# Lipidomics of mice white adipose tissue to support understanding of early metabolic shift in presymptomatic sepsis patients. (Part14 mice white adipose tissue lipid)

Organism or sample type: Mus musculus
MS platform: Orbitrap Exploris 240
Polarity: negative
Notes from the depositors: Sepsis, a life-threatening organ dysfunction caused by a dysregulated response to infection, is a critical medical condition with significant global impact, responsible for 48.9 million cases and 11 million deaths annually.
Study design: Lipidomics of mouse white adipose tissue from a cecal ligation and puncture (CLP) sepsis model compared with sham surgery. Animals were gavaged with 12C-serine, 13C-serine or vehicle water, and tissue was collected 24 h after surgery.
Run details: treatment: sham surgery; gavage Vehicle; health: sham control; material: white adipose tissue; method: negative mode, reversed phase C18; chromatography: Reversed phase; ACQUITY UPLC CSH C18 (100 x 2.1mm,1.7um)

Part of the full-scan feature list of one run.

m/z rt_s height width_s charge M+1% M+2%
517.080 109 2.7e5 5 1 31 -
371.066 110 9.0e5 8 1 30 19
210.950 110 6.5e5 30 - - -
256.955 110 5.9e5 30 - - -
665.955 110 4.3e5 5 1 49 -
440.027 110 3.5e5 5 1 37 26
473.938 110 3.0e5 5 - - -
655.060 110 7.9e5 5 1 50 38
661.979 110 7.7e5 4 1 49 67
673.985 110 6.7e5 5 1 56 63
449.043 110 6.0e5 5 1 42 26
563.069 110 3.8e5 5 1 43 30
581.994 110 3.5e5 4 1 48 80
663.958 110 3.3e5 4 1 47 -
684.013 110 3.2e5 5 1 37 37
203.087 110 2.9e5 12 - - -
700.021 111 6.1e5 7 1 62 71
672.008 111 4.2e5 4 1 52 -
636.031 112 1.9e6 5 1 41 29
651.108 112 1.0e6 3 1 53 -
710.050 112 5.4e5 6 1 64 52
573.091 112 5.0e5 5 1 49 57
653.081 112 4.5e5 5 1 57 -
600.109 112 3.0e5 5 1 45 26
682.038 112 2.5e5 4 1 37 -
357.013 112 1.4e6 5 1 28 18
521.082 112 4.1e5 6 1 42 24
567.088 112 3.7e5 6 - - -
519.103 112 2.5e5 4 1 43 19
438.059 113 8.3e5 3 1 25 98
300.026 113 7.1e5 3 - - -
301.023 113 4.5e5 3 1 15 -
727.100 113 3.2e5 5 1 60 39
898.224 113 3.0e5 3 1 57 39
235.926 113 2.8e5 31 - - -
448.087 113 2.5e5 3 1 19 56
442.053 113 2.5e5 3 1 21 -
655.976 114 2.0e6 8 1 51 68
666.005 114 1.6e6 4 1 54 36
523.061 114 2.7e5 5 1 47 31
206.973 115 2.4e6 30 - - -
221.025 115 2.9e5 29 - - -
702.000 115 2.5e5 3 1 48 76
568.362 116 3.6e5 5 1 30 -
221.842 116 3.5e5 28 - - -
219.845 117 5.4e5 27 - - -
207.837 117 3.8e5 24 - - -
215.868 117 3.8e5 25 - - -
217.866 117 2.4e5 24 - - -
205.840 118 3.8e5 25 - - -
637.053 118 2.0e6 7 1 48 37
645.948 118 1.2e6 3 1 44 85
585.981 118 1.1e6 5 1 48 89
649.943 118 3.9e5 3 1 35 -
589.976 118 3.5e5 5 1 40 -
1052.167 119 5.4e5 3 - - -
301.023 120 5.9e5 4 - - -
507.122 120 1.4e6 4 1 46 41
1130.183 120 8.0e5 6 - - -
683.056 120 7.9e5 9 - - -
300.026 120 7.9e5 3 - - -
683.005 120 4.9e5 6 - - -
625.105 120 4.8e5 8 - - -
448.064 120 3.6e5 7 - - -
732.039 120 3.3e5 8 - - -
203.087 121 1.7e6 6 - - -
697.973 121 1.3e6 6 1 50 44
675.025 121 8.8e5 10 1 37 -
695.110 121 7.1e5 6 - - -
679.025 121 4.4e5 5 - - -
720.091 121 3.8e5 6 - - -
678.026 121 3.3e5 5 - - -
1158.168 121 3.3e5 5 1 108 -
618.057 121 3.2e5 6 1 59 -
740.016 121 2.9e5 10 - - -
626.032 121 2.4e5 6 - - -
561.131 121 2.2e6 5 1 46 41
607.137 121 2.0e6 5 1 60 38
298.046 121 1.8e6 5 - - -
431.032 121 9.3e5 4 1 38 -
359.083 121 9.2e5 5 - - -
285.065 121 8.5e5 5 - - -
695.976 121 8.1e5 6 1 55 -
635.059 121 7.9e5 5 - - -
447.064 121 7.1e5 6 - - -
560.134 121 5.6e5 4 - - -
1123.193 121 5.5e5 7 - - -
636.060 121 5.3e5 5 - - -
719.091 121 5.1e5 7 - - -
243.053 121 4.6e5 4 - - -
702.087 121 4.6e5 7 1 57 -
658.004 121 4.4e5 10 1 55 -
685.003 121 4.4e5 10 1 50 -
694.032 121 3.7e5 5 1 59 -
502.859 121 3.7e5 5 - - -
315.057 121 3.4e5 5 - - -
624.109 121 3.4e5 5 - - -
1127.262 121 3.4e5 3 - - -
201.071 121 3.3e5 6 - - -
627.028 121 3.2e5 5 - - -
1125.107 121 3.2e5 6 - - -
810.014 121 2.8e5 5 - - -
227.022 121 2.8e5 4 - - -
1170.194 121 2.6e5 6 - - -
449.062 121 2.5e5 7 - - -
299.043 122 1.2e6 5 - - -
664.061 122 7.6e5 6 1 66 51
203.074 122 5.7e5 6 - - -
317.072 122 5.5e5 3 - - -
606.140 122 5.0e5 5 - - -
521.082 122 4.7e5 5 1 55 -
731.039 122 3.7e5 8 - - -
625.031 122 3.1e5 6 - - -
684.007 122 3.0e5 6 - - -
357.014 122 3.0e5 7 - - -
227.492 122 2.7e5 6 - - -
1222.173 122 2.7e5 5 - - -
615.118 122 2.3e5 8 - - -
327.233 123 6.4e5 4 - - -
684.053 123 3.9e5 6 - - -
681.024 123 3.9e5 7 - - -
1131.184 123 3.7e5 7 - - -
696.111 123 3.2e5 10 - - -
677.025 123 2.9e5 7 - - -
626.105 123 2.5e5 8 - - -
738.016 123 2.4e5 10 - - -
720.010 123 8.5e5 10 1 71 -
748.044 123 7.4e5 6 1 36 -
1122.192 123 5.9e5 6 - - -
678.062 123 5.4e5 8 1 46 -
1169.196 123 3.3e5 7 - - -
730.039 124 6.1e5 10 - - -
701.086 124 5.5e5 8 - - -
454.134 124 3.5e5 3 - - -
667.115 124 3.0e5 10 - - -
693.134 124 2.5e5 4 - - -
727.105 125 8.2e5 4 1 58 40
433.011 125 4.0e5 3 - - -
1203.164 125 3.5e5 5 1 98 93
889.369 125 3.3e5 3 1 78 -
676.107 125 2.3e5 3 - - -
712.029 125 8.5e5 4 1 48 -
668.033 125 6.6e5 10 1 45 -
722.008 125 5.8e5 10 1 61 -
649.089 125 4.8e5 5 1 55 -
451.022 125 4.0e5 3 1 40 -
685.076 125 3.9e5 6 1 66 -
623.109 125 3.2e5 9 - - -
1202.166 125 2.7e5 5 - - -
701.999 126 1.1e6 5 1 48 80
683.077 126 4.7e5 4 - - -
693.035 126 4.2e5 11 - - -
684.080 126 3.6e5 5 - - -
1052.168 127 4.0e5 3 - - -
1051.169 127 3.6e5 3 - - -
638.053 127 2.7e5 4 - - -
577.085 128 1.4e6 3 1 44 -
596.009 128 1.0e6 3 1 47 55
587.978 128 5.8e5 3 - - -
585.981 128 5.6e5 3 - - -
655.976 128 3.0e5 4 - - -
219.845 128 3.0e5 4 - - -
711.073 128 2.3e5 4 - - -
606.038 129 5.8e5 3 1 53 41
210.950 129 4.0e5 5 - - -
497.092 129 3.5e5 5 1 50 60
256.955 129 3.5e5 5 - - -
494.105 129 9.2e5 3 - - -
493.242 129 2.4e5 3 - - -
785.093 129 2.3e5 3 - - -
523.061 130 2.7e6 5 1 48 33
417.244 130 6.7e5 6 - - -
505.051 130 4.3e5 7 1 41 -
458.128 130 4.0e5 3 - - -
873.398 130 3.0e5 6 - - -
643.084 130 3.0e5 3 1 52 -
221.025 130 2.7e5 14 - - -
731.066 131 4.7e5 5 1 60 57
249.978 131 3.5e5 12 - - -
297.153 131 7.5e5 5 1 19 -
735.520 131 6.6e5 3 1 45 -
357.013 131 5.9e5 7 - - -
277.184 131 4.6e5 5 - - -
365.246 131 3.9e5 3 - - -
429.195 131 3.7e5 3 1 27 -
495.221 131 2.6e5 5 - - -
429.266 131 2.5e5 6 - - -
309.174 131 2.4e5 5 - - -
311.169 132 1.6e6 5 1 19 -
325.184 132 1.6e6 5 1 21 -
421.226 132 9.5e5 5 1 24 -
339.200 132 8.8e5 5 1 17 -
752.510 132 8.6e5 4 1 48 -
474.192 132 7.4e5 6 1 34 -
265.148 132 4.6e5 6 1 10 -
242.943 132 4.1e5 90 - - -
787.427 132 3.7e5 3 - - -
291.200 132 3.2e5 5 - - -
785.427 132 3.0e5 3 1 59 -
683.504 132 2.8e5 4 - - -
1358.056 132 2.5e5 3 1 69 -
373.045 133 1.7e6 6 1 32 18
304.914 133 1.6e6 22 - - -
604.150 133 7.0e5 6 1 24 -
672.137 133 4.6e5 5 1 28 -
288.936 133 3.8e5 20 - - -
372.901 133 2.7e5 65 - - -
431.032 133 9.6e5 9 1 35 20
655.066 133 5.6e5 7 1 56 -
235.926 133 4.0e5 14 - - -
225.008 133 3.7e5 7 - - -
542.179 133 3.0e5 7 - - -
801.400 133 2.8e5 5 - - -
583.117 133 2.5e5 10 - - -
777.071 133 2.3e5 3 - - -
393.104 133 2.3e5 7 - - -
464.163 134 1.2e6 7 1 25 -
859.345 134 6.9e5 3 1 53 -
804.398 134 3.0e5 3 - - -
320.886 134 2.7e5 18 - - -
203.087 134 9.6e5 5 - - -
301.023 134 8.5e5 4 - - -
449.043 134 7.7e5 3 1 37 -
458.128 134 5.0e5 3 - - -
452.139 134 3.9e5 3 - - -
375.024 134 2.4e5 7 - - -
1043.172 135 2.5e6 3 1 104 96
490.111 135 2.3e6 4 1 18 95
666.005 135 2.2e6 4 1 52 34
584.078 135 2.0e6 4 1 43 35
953.122 135 1.3e6 3 1 90 88
300.026 135 1.0e6 4 - - -
561.054 135 8.9e5 3 1 19 -
494.105 135 6.7e5 4 - - -
1027.160 135 4.3e5 3 - - -
303.233 135 3.5e5 4 - - -
1026.162 135 3.5e5 3 - - -
717.105 136 1.6e6 4 1 58 49
680.057 136 9.5e5 6 1 52 31
1194.189 136 6.4e5 3 1 99 89
1193.189 136 4.2e5 3 - - -
497.092 136 3.6e5 3 - - -
653.980 136 2.9e5 3 - - -
581.049 136 2.5e5 6 - - -
707.076 136 1.5e6 4 1 62 81
645.947 136 1.3e6 3 1 48 92
670.030 136 1.3e6 5 - - -
591.118 136 5.9e5 4 1 43 -
623.089 136 5.3e5 3 1 62 55
649.943 136 5.3e5 3 - - -
599.058 136 3.8e5 3 1 46 -
597.079 136 3.5e5 3 - - -
785.092 137 2.2e6 4 1 71 -
734.095 137 1.2e6 4 1 72 50
1112.121 137 3.2e5 3 1 93 -
610.043 137 2.8e5 3 1 64 -
787.066 138 2.4e6 3 1 66 50
816.021 138 1.4e6 5 1 66 54
537.114 138 9.1e5 5 1 53 32
600.109 138 4.6e5 3 1 53 38
681.096 138 3.2e5 3 - - -
759.074 138 2.8e5 3 - - -
682.035 138 1.8e6 3 1 27 -
661.976 138 1.5e6 3 1 43 103
683.057 138 1.1e6 3 1 42 39
797.962 138 1.1e6 3 1 56 44
660.001 138 8.4e5 4 1 49 -
795.964 138 8.3e5 4 1 79 -
573.088 138 6.7e5 6 1 47 78
701.981 138 6.2e5 3 1 44 67
691.953 138 6.2e5 3 1 49 86
665.973 138 5.8e5 3 1 39 25
700.021 138 4.7e5 5 1 55 67
1129.150 138 4.7e5 3 1 81 -
210.950 138 4.3e5 6 - - -
256.955 138 3.9e5 5 - - -
1128.151 138 3.7e5 3 - - -
219.845 138 3.3e5 6 - - -
493.069 138 3.1e5 5 1 44 34
1262.138 138 2.6e5 3 - - -
221.842 138 2.3e5 5 - - -
1052.149 140 9.1e5 3 - - -
645.991 140 8.2e5 3 - - -
549.089 141 1.3e6 3 - - -
1013.129 141 1.2e6 3 - - -
608.986 141 8.1e5 3 - - -
594.014 141 7.2e5 3 - - -
524.111 142 2.3e6 5 - - -
947.196 142 1.6e6 3 - - -
203.074 142 1.9e6 7 - - -
533.118 142 1.6e6 3 - - -
201.071 142 1.4e6 7 - - -
227.496 142 9.8e5 6 - - -
561.040 143 6.7e5 4 - - -
462.073 144 2.6e6 5 - - -
460.132 144 1.6e6 3 - - -
325.184 145 2.3e6 5 - - -
450.104 145 2.3e6 4 - - -
311.168 145 2.2e6 3 - - -
279.233 145 1.9e6 5 - - -
421.226 145 1.5e6 3 - - -
967.195 145 1.4e6 3 - - -
551.147 145 1.3e6 6 - - -
470.161 145 1.2e6 3 - - -
339.200 145 1.2e6 2 - - -
966.197 145 1.2e6 3 - - -
297.153 145 1.2e6 3 - - -
441.207 145 1.0e6 3 - - -
675.442 145 9.0e5 3 - - -
464.154 145 7.5e5 4 - - -
1133.222 145 7.3e5 4 - - -
731.065 146 2.1e6 3 - - -
522.083 146 1.9e6 5 - - -
1134.221 146 1.4e6 2 1 62 50
452.099 146 1.4e6 4 - - -
733.066 146 1.1e6 4 - - -
235.926 146 5.3e5 7 - - -
599.059 147 1.6e6 4 - - -
734.096 147 1.5e6 4 - - -
1345.203 147 1.1e6 3 - - -
600.060 147 1.1e6 3 - - -
736.094 147 1.0e6 3 - - -
1343.206 147 7.8e5 2 1 102 -
816.022 148 9.3e5 3 1 66 49
415.093 148 8.0e5 5 - - -
571.111 148 6.0e5 3 1 40 -
805.993 148 1.4e6 5 1 62 72
652.044 148 1.1e6 5 1 56 -
577.109 148 4.5e5 3 - - -
1022.156 148 3.5e5 3 - - -
224.027 148 2.4e5 9 - - -
915.292 148 2.3e5 2 - - -
651.104 149 2.6e6 8 1 51 36
642.015 149 1.6e6 5 1 57 66
680.057 149 1.4e6 5 1 50 44
631.986 149 1.0e6 4 1 46 87
787.066 149 8.7e5 3 1 66 61
797.961 149 6.2e5 4 1 55 65
595.096 149 6.0e5 4 - - -
795.965 149 5.3e5 3 - - -
577.085 149 2.7e6 7 - - -
579.083 149 8.8e5 7 1 26 8
674.025 149 3.8e5 5 1 39 -
635.981 149 2.8e5 3 - - -
623.955 149 2.4e5 3 - - -
585.981 150 1.5e6 8 1 40 88
599.008 150 5.5e5 7 1 58 21
589.975 150 4.3e5 8 1 40 -
547.092 151 1.2e6 5 1 43 28
566.017 151 7.1e5 5 1 42 60
555.988 151 4.2e5 5 1 44 93
576.046 151 4.0e5 4 1 30 19
777.997 151 3.9e5 5 1 62 77
210.950 153 5.8e5 26 - - -
759.073 153 3.4e5 7 1 59 55
710.049 153 5.1e5 5 - - -
681.097 153 3.8e5 5 1 50 38
729.995 154 6.9e5 7 1 62 80
700.021 154 5.5e5 5 1 59 69
740.024 154 3.7e5 8 1 53 41
721.964 154 3.4e5 5 1 51 45
711.072 155 4.6e5 12 1 51 42
719.967 155 3.1e5 6 1 67 -
774.040 155 2.8e5 12 1 67 67
755.115 155 2.3e5 8 - - -
232.764 156 2.5e5 34 - - -
615.955 157 1.9e6 5 1 42 94
619.950 157 5.8e5 5 1 32 -
256.955 157 5.0e5 25 - - -
579.061 157 4.1e5 3 1 45 33
607.923 157 4.0e5 3 1 33 43
605.926 157 2.9e5 4 1 39 -
640.037 157 2.6e5 5 1 38 43
625.984 157 2.1e6 5 1 48 57
636.013 157 7.7e5 5 1 52 34
547.092 159 9.2e5 5 1 40 26
566.017 159 5.7e5 7 1 36 53
555.988 159 3.5e5 7 1 41 97
680.057 160 1.1e6 5 1 57 34
785.093 162 1.1e6 4 1 66 -
805.993 162 7.2e5 4 1 64 87
797.961 162 5.7e5 4 1 50 36
787.069 162 4.7e5 4 1 71 67
795.964 162 4.7e5 4 1 62 -
833.073 162 3.7e5 5 1 70 55
734.095 162 3.2e5 4 1 69 47
707.076 162 2.6e5 4 1 58 86
841.969 162 2.4e5 5 1 62 105
816.021 162 2.4e5 4 1 62 49
206.973 163 2.3e6 30 - - -
219.845 166 5.7e5 25 - - -
341.049 167 2.3e5 25 - - -
207.837 167 4.2e5 26 - - -
205.840 167 4.2e5 25 - - -
757.073 167 2.4e5 5 1 60 53
765.971 167 2.3e5 5 1 58 88
547.092 168 3.7e5 5 1 50 34
566.017 168 3.4e5 4 1 41 53
555.988 168 2.8e5 4 1 37 73
680.057 169 2.1e6 5 1 51 35
